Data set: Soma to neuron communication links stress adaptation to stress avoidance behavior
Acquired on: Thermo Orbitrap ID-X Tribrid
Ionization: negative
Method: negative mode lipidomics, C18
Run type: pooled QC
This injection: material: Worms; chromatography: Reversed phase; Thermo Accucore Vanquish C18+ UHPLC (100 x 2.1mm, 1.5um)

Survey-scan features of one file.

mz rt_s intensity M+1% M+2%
457.3167 610 5.9e4 - -
543.3171 610 5.3e4 - -
439.2698 610 4.9e4 - -
692.3229 611 1.9e5 41 -
713.4948 611 1.4e5 - -
739.5720 611 6.2e4 - -
673.4806 611 6.1e4 - -
545.3327 611 5.8e4 - -
270.2154 611 5.6e4 - -
301.0927 611 5.4e4 - -
661.3440 611 5.3e4 - -
254.2204 611 4.5e4 - -
779.4855 613 9.2e4 - -
425.3268 613 8.8e4 - -
838.5588 613 7.0e4 - -
545.2600 613 6.5e4 - -
455.3736 613 4.6e4 - -
934.5776 614 1.5e5 65 -
724.5141 614 1.0e5 - -
431.2645 614 6.9e4 - -
474.2422 614 5.1e4 - -
705.4727 616 1.5e5 60 -
353.3056 616 5.5e4 - -
367.1758 616 4.7e4 - -
861.5483 617 2.0e5 70 -
722.4636 617 7.4e4 - -
740.5135 617 6.7e4 - -
432.2315 617 6.4e4 - -
453.3580 617 4.7e4 - -
790.5591 619 3.9e5 - -
910.5773 619 8.3e4 - -
816.5530 619 7.6e4 - -
561.3277 619 5.2e4 - -
897.5482 620 1.3e5 - -
535.3121 620 6.6e4 - -
507.2442 620 5.8e4 - -
284.1219 620 4.9e4 - -
662.4760 622 3.9e5 40 -
712.4913 622 3.7e5 - -
685.4801 622 8.5e4 - -
